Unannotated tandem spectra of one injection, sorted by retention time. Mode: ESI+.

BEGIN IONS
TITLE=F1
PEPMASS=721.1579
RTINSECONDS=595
151.0332 6
185.1119 9
263.1709 9
266.1753 9
326.0102 6
359.2497 7
371.2107 10
382.8553 7
389.0087 6
397.0295 6
435.2914 9
459.7886 6
462.1082 6
467.3085 9
547.3318 6
550.8818 7
663.4564 8
673.8254 9
675.2109 6
678.3983 6
713.4655 7
715.0172 6
718.4374 9
718.4958 11
719.0025 11
719.3923 11
719.4969 13
721.1586 100
END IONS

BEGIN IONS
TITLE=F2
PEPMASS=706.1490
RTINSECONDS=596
99.0789 6
108.0847 7
132.9902 6
173.0605 8
175.1306 7
188.1396 7
195.0981 6
204.0471 6
205.1202 8
217.1088 6
272.1775 7
286.8617 8
315.1112 7
348.0775 6
373.2143 8
436.1992 9
452.2884 10
478.8386 7
491.3322 7
496.8302 7
583.3922 10
611.2200 7
641.4436 7
666.2330 7
683.0558 6
702.4747 11
703.4178 12
703.4587 15
703.8229 6
704.4919 17
706.1482 100
END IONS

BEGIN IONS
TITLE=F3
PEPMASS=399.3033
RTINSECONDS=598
97.0989 3
115.0771 3
115.9608 4
125.9768 4
131.0864 4
132.9906 3
135.0071 4
135.9654 3
158.9619 3
176.9983 3
179.1055 5
194.9574 4
214.9649 3
229.9162 3
235.0856 3
241.9382 4
259.0522 4
266.9207 4
288.9390 3
291.9680 4
308.1404 3
313.0157 3
327.1808 4
338.1582 3
357.9647 3
367.9907 9
375.9598 3
375.9897 3
378.0039 12
381.3035 3
382.9479 3
387.0104 4
397.2680 3
397.3031 4
397.3416 3
399.3067 100
END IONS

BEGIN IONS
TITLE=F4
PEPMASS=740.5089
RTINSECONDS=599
101.0874 8
123.0773 10
175.1332 9
179.0646 11
181.0865 9
191.0562 9
197.9142 13
198.1473 10
200.1010 8
203.0447 8
203.0733 11
251.2091 14
252.8492 7
258.9231 7
285.2615 11
357.1650 7
371.2253 8
379.0433 9
395.2533 9
398.0335 10
403.0453 10
408.9951 7
525.3359 8
561.3508 12
576.1235 8
604.5373 8
679.4036 13
687.4805 11
720.1583 11
721.8740 8
736.8348 11
737.5084 10
737.8171 9
738.0359 8
738.1394 9
740.5103 100
END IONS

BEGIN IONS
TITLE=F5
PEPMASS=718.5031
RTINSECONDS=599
96.9219 11
132.9859 14
151.0369 14
227.1779 17
271.0505 13
302.2149 15
325.1157 15
338.8191 12
369.1446 14
376.1432 11
385.1360 11
409.2271 11
431.2506 13
431.2868 12
433.0162 15
476.1806 14
488.7710 11
518.3504 16
547.3484 11
554.8787 16
563.3683 20
663.4604 35
683.4527 13
715.4839 21
715.5984 20
716.0419 17
716.4957 38
718.4984 100
END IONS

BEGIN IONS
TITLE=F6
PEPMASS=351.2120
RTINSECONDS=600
82.9462 4
176.1169 4
176.8940 4
177.1183 5
179.0953 4
217.8871 4
235.1305 3
236.0448 4
331.1957 4
349.1844 100
351.2116 43
END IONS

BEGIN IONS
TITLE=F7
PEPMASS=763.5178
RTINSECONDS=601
101.0709 100
102.0732 5
103.0764 6
128.1492 6
175.1325 5
233.1770 5
272.9774 6
305.8717 6
307.7042 15
322.2149 9
350.2139 5
351.2287 11
371.2492 5
424.2620 6
474.8051 6
504.3098 5
531.3266 7
532.3463 7
551.6895 7
565.0583 7
582.8967 6
595.2906 6
601.4810 5
621.4068 6
657.9294 5
666.4936 7
678.0712 5
699.1301 6
700.4853 5
706.1796 5
706.4887 5
706.8094 10
761.5740 6
763.5282 20
END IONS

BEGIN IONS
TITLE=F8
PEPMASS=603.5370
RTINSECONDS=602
153.9786 41
159.0163 46
211.0951 73
233.1726 71
252.8921 46
255.0632 68
256.9212 49
267.1245 39
274.9198 46
295.9486 46
301.1122 51
306.8232 56
324.3310 56
337.1988 71
387.2859 56
432.9070 63
444.7911 88
456.9106 49
460.4906 56
460.6883 44
473.3084 44
516.9922 46
523.3436 56
535.0430 46
543.4243 46
560.9842 51
601.3000 100
601.4097 58
601.4758 39
601.5199 56
END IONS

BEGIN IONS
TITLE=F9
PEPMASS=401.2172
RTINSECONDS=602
97.1023 5
103.0183 4
116.9718 4
117.9580 8
135.0020 4
192.1441 4
225.9769 4
231.0634 3
233.0742 5
247.9328 9
248.0671 4
252.0973 4
253.1013 3
269.9413 4
279.1072 6
280.0755 4
289.0620 4
299.1528 5
325.1505 5
327.6870 6
352.1938 6
352.6819 9
353.1954 5
353.6753 17
357.9981 5
358.9909 4
378.0076 18
381.7059 5
382.4024 4
384.4043 4
388.7257 5
390.2123 5
395.0023 4
398.8487 5
399.2302 8
399.3100 100
END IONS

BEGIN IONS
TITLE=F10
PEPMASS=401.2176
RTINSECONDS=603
115.9659 7
117.9563 13
148.0271 4
159.9739 8
184.9567 4
193.9678 4
212.9080 5
247.9254 6
270.9488 5
285.9594 5
287.9888 6
292.2737 4
297.9746 4
333.9445 5
336.9873 5
352.6770 31
353.1826 25
353.6756 30
354.1889 5
355.1889 4
357.9946 7
367.9990 20
377.0076 6
377.9977 30
378.2012 4
378.9973 9
379.9984 5
385.1915 4
389.7032 5
390.7118 5
391.6992 4
397.9549 6
398.7061 5
399.1996 6
399.3082 100
401.2206 8
END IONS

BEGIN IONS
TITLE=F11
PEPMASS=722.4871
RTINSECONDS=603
251.0445 3
383.1320 4
439.2065 4
440.2129 2
495.2664 12
496.2693 5
551.3315 8
607.3994 4
608.4036 3
663.4537 16
664.4578 11
665.4577 5
685.4356 100
686.4391 30
687.4431 4
719.5021 4
720.0137 2
720.4869 3
720.8240 12
END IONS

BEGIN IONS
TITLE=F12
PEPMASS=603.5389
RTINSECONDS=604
169.0465 6
184.8793 7
203.0485 6
210.0820 5
210.9241 7
245.0603 6
306.1589 5
310.9122 6
312.9676 7
331.1870 5
338.9592 5
351.2507 6
353.0320 6
359.1577 5
396.2257 5
403.3644 5
437.8853 5
440.1314 8
441.1976 6
446.9619 8
484.6875 8
494.7914 8
498.9881 5
506.2108 12
560.0006 5
581.0692 6
583.0684 7
585.5461 5
587.4102 7
588.5445 6
600.2691 6
601.3605 7
601.4252 10
601.5154 7
601.9418 9
603.5403 100
END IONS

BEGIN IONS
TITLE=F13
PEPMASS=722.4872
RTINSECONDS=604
176.0783 3
383.1463 4
439.1978 6
487.7961 2
495.2619 4
496.2743 4
551.3357 7
552.3255 4
607.3987 8
608.4065 4
663.4534 15
664.4644 12
665.4522 2
673.0928 2
679.0181 3
681.2120 2
685.3607 5
685.4356 100
686.4378 22
687.4368 3
689.5396 2
718.9883 4
719.5153 6
719.9990 5
720.8221 16
END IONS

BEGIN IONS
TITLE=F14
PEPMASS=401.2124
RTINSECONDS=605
115.9669 4
119.0084 4
120.9898 3
125.9844 4
151.9836 3
190.9091 3
197.0604 3
205.0426 4
207.9124 3
251.0660 5
264.0253 4
265.0301 4
267.0805 3
271.1146 4
278.0650 4
278.0837 4
282.9629 4
285.9431 3
290.9277 3
291.0911 5
291.9421 4
325.1588 6
331.1116 3
352.6794 10
353.6836 6
354.9536 4
355.9525 3
358.9891 4
369.0062 6
378.0015 6
380.6895 6
382.2395 4
397.3563 5
399.2099 3
399.3088 100
401.2173 8
END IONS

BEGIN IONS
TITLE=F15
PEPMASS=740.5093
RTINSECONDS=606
111.0866 20
131.0785 16
159.1308 16
187.9187 14
217.1141 16
267.1782 23
322.2152 20
331.0198 18
343.1339 18
344.2231 15
361.1642 18
440.2328 14
472.7931 16
503.0476 14
526.0162 18
526.3401 19
563.3715 20
569.4392 17
582.9956 13
641.4228 18
642.9573 16
648.4130 14
685.4319 31
686.4410 25
696.4894 21
717.0388 26
721.4898 28
736.6326 14
737.6204 18
738.4648 16
738.5773 15
740.5033 100
END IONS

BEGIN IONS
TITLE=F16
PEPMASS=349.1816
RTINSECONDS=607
217.1402 3
221.9837 3
243.0381 5
251.1331 5
282.9825 4
287.1309 3
324.9723 3
347.1329 5
347.1859 8
349.1832 100
END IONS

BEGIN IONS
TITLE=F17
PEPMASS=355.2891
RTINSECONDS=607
90.9725 24
150.0600 31
174.0785 27
180.0730 20
186.9924 28
187.9959 26
247.0763 23
286.9892 23
311.9393 17
313.0054 20
314.9938 25
332.8768 25
353.2263 24
353.2697 28
353.3592 100
END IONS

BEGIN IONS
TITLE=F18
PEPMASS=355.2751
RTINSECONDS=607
119.0774 74
123.0449 68
132.9845 55
154.0463 58
197.1100 55
223.0968 77
266.1227 55
277.0486 77
294.1053 58
314.8687 58
337.1888 61
352.2553 52
353.1715 100
353.2409 58
353.3294 68
END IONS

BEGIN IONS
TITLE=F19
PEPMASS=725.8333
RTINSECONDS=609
117.0902 3
219.0594 2
243.1711 2
363.9163 2
453.2065 2
505.3255 3
607.3931 3
608.3873 4
663.4508 3
681.9909 2
684.4996 2
685.4374 100
686.4396 44
686.6965 2
687.4373 11
688.4399 4
703.4516 3
706.1464 3
721.8251 2
722.7288 2
723.1033 2
723.3055 5
723.4505 3
723.6952 3
723.8332 2
END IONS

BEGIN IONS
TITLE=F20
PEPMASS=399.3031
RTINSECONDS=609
103.0772 23
113.0695 22
115.9639 23
116.9683 24
131.0872 46
132.0827 22
138.9506 26
178.9073 32
181.0789 33
204.1063 49
225.0329 38
234.0762 37
235.9658 33
245.9341 37
258.1210 22
273.9111 30
278.0829 26
282.2766 20
293.0862 24
305.9449 23
331.9664 23
336.1646 26
356.6691 24
380.7554 23
389.7017 27
395.9668 24
397.2167 29
397.2500 30
397.2914 100
397.3470 39
END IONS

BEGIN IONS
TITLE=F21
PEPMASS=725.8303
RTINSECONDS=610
108.0848 4
173.0670 4
186.0253 4
247.8264 4
279.1201 4
294.8196 3
308.8037 4
327.0795 5
329.1215 3
363.8951 4
383.1456 3
433.9345 4
440.2071 3
449.2494 4
495.2607 4
496.2697 4
504.3211 3
551.3296 4
613.0186 3
666.6260 6
685.3315 3
685.4370 100
686.4403 40
687.4669 3
688.4379 4
700.2227 3
723.1600 5
723.5093 7
723.5857 6
725.8409 24
END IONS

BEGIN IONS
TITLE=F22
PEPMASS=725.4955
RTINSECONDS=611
117.0945 6
117.9580 5
137.0589 7
195.7950 5
211.9808 4
212.9917 5
262.1369 7
323.2374 6
327.0690 5
337.0081 5
343.8815 5
353.2290 5
361.9518 5
441.3303 5
455.2178 5
467.8295 5
495.2718 9
516.3370 7
543.8821 6
663.4466 6
663.7031 6
664.4562 11
685.2944 8
685.3455 8
685.4374 100
686.4438 65
687.4504 16
690.9843 5
699.4949 5
702.9142 6
721.2413 5
723.0302 9
723.5920 6
723.6962 5
723.8337 6
725.5000 50
END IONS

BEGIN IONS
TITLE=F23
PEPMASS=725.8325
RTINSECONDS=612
120.9903 6
173.0945 6
181.0889 6
203.9934 8
216.1647 8
286.8600 6
334.9748 8
360.2531 6
364.2484 6
369.1836 6
383.2568 8
411.2361 7
425.1111 6
431.2099 6
495.2713 9
555.3839 7
558.9540 6
584.3843 6
621.4024 7
663.4666 11
664.4350 7
680.7274 6
685.4340 100
686.4398 80
687.0600 8
687.1779 6
687.4443 13
703.4915 6
710.5466 6
712.2904 7
721.8258 7
722.4749 6
723.5535 8
723.6811 8
723.8648 7
725.8292 67
END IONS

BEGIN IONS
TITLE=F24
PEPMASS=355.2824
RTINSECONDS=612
95.0809 5
133.9807 6
173.0625 6
173.0774 12
193.0833 4
229.0462 7
258.8412 6
297.1219 8
314.2546 6
353.1470 8
353.1850 8
353.2671 6
353.3499 4
355.2839 100
END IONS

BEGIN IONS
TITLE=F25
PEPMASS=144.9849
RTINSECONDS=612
114.9579 3
115.9633 2
119.9793 3
121.9655 100
128.1110 3
131.9619 13
133.9758 3
END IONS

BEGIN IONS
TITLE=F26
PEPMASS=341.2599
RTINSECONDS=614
134.9997 8
174.0015 7
175.9543 6
215.0247 9
237.1031 7
239.0006 7
272.8417 5
273.8721 5
281.1541 8
293.0107 8
295.1154 6
295.9783 8
297.1631 10
300.0699 5
320.1402 8
323.3020 6
325.2919 10
339.1618 8
339.2446 8
339.2994 7
341.2640 100
END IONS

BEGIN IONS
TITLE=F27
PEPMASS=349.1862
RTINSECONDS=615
127.0644 6
129.9872 3
177.1300 2
178.9924 3
287.0419 5
300.9001 4
304.2656 3
305.1710 3
306.9969 4
323.2402 3
347.1142 5
347.1800 14
347.2163 7
349.1844 100
END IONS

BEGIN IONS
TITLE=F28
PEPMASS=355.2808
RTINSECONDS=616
90.9765 6
113.0525 7
129.9899 5
132.9862 7
161.0185 6
163.0285 6
183.0327 7
188.9698 9
216.9113 7
219.8795 6
251.1570 7
273.1579 5
285.1216 7
286.9794 5
288.0379 7
314.9162 6
353.1393 5
353.2016 6
353.2437 9
353.3565 20
355.2818 100
END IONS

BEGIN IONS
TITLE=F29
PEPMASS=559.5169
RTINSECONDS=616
184.8887 5
190.9868 6
209.0797 10
268.9629 6
269.1293 10
271.1096 7
272.8395 6
273.1165 5
275.2216 11
295.0256 6
313.2073 7
327.0181 6
364.8953 10
369.1530 6
388.9496 6
390.9983 5
392.9694 6
416.3003 5
433.8478 6
434.9992 6
452.9837 8
458.2266 10
459.3429 6
472.3820 9
491.2244 5
518.1591 11
518.8528 6
518.9689 6
521.2531 6
557.3644 8
557.4189 19
559.5113 100
END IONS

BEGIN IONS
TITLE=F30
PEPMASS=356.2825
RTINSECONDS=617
80.9486 16
103.0807 11
120.9997 19
121.1049 16
145.0725 17
157.9773 13
167.1070 15
173.0643 12
173.0984 15
189.0465 12
219.0180 15
221.0791 15
233.0218 10
291.1544 9
303.0466 14
305.0049 15
311.9738 12
328.7073 11
354.2602 12
354.3624 23
356.2863 100
END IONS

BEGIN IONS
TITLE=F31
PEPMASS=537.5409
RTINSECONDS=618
101.0762 9
133.9890 7
147.0784 6
203.0486 10
211.1033 5
237.1104 10
244.9409 5
260.9576 5
261.0093 8
267.1605 5
281.2952 47
282.2779 100
283.2893 18
291.7902 5
299.3065 21
309.1292 6
320.1535 6
320.8812 7
337.1703 7
344.1343 10
363.0061 6
363.1744 5
366.1766 7
369.2328 12
372.0050 8
377.1663 5
378.9634 8
400.7610 5
409.2172 9
426.0017 6
468.0178 7
492.9453 6
497.1167 9
520.9908 5
534.4451 5
537.5407 53
END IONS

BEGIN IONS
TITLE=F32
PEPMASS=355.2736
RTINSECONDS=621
161.0379 33
164.0800 33
165.0885 48
186.9951 27
188.9119 29
294.8741 27
309.1317 29
353.1471 29
353.2283 53
353.2678 100
353.3430 56
END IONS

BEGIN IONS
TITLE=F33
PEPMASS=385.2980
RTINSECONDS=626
80.9479 5
97.0256 5
101.0668 7
133.0980 5
134.9922 5
186.0230 7
200.1126 4
207.0651 6
216.9089 7
217.0824 6
312.9044 5
315.0032 4
315.1886 6
327.1284 7
338.3478 4
339.3446 9
342.9758 5
349.0007 4
383.2765 17
385.2933 100
END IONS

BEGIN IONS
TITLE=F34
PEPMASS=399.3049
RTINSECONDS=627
115.9629 4
133.9769 3
137.0576 2
138.0585 2
152.1300 2
186.9993 2
194.0820 3
203.0507 2
229.9227 2
233.0750 2
237.1102 2
248.0225 2
267.1265 2
291.9238 3
311.3376 2
316.9552 2
328.8550 2
328.9891 2
329.9785 2
332.1892 2
334.2032 2
346.9889 2
353.1880 2
358.0053 4
359.9875 2
367.9895 3
368.9887 3
374.1908 2
377.0070 5
378.0021 13
387.0020 2
396.9875 2
397.2186 2
397.2979 6
399.3086 100
END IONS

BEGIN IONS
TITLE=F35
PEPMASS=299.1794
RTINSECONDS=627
104.0093 5
157.1407 4
167.0810 4
230.0591 6
253.1769 8
254.9109 4
258.9260 3
283.1775 3
299.1805 100
END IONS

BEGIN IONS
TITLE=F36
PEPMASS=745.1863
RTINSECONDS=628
87.0435 42
129.9821 43
135.0061 42
165.0831 60
181.0488 40
207.0586 35
239.1302 50
296.9048 37
313.1749 43
313.2600 38
325.1974 38
329.1926 57
381.0227 50
391.2880 40
407.0142 35
438.2923 53
520.8507 65
525.2810 37
599.2180 35
604.3833 35
640.9558 42
662.3953 47
670.4663 100
720.5833 47
725.8591 52
742.7552 50
743.0712 47
743.3764 55
END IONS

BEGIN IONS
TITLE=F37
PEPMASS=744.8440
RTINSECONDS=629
81.0309 7
81.0700 9
132.9853 9
158.9504 12
201.0462 7
247.8250 7
248.8584 8
250.9802 8
342.2194 8
351.7321 9
356.0290 7
367.7542 8
406.1824 7
474.3404 7
481.0074 7
490.7671 7
547.0775 7
553.3087 7
574.8882 8
665.0515 7
720.0756 9
721.9734 8
740.9635 8
741.1799 7
741.8681 7
742.1021 7
742.3377 7
742.5165 11
742.7582 7
743.0038 9
743.0737 7
743.2024 8
744.8447 100
END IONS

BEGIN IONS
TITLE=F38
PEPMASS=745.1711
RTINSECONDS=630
101.0955 6
173.1167 6
200.9891 5
240.9648 6
247.0911 6
247.8296 6
291.2126 7
305.8701 9
306.6957 6
329.2127 5
359.1680 5
376.8859 7
378.6617 11
378.8468 10
390.1395 6
398.3387 6
413.0250 7
489.4027 6
496.8350 5
704.4686 5
725.5054 6
726.1622 7
741.5112 5
743.0215 6
743.1924 26
743.5249 6
745.1780 100
END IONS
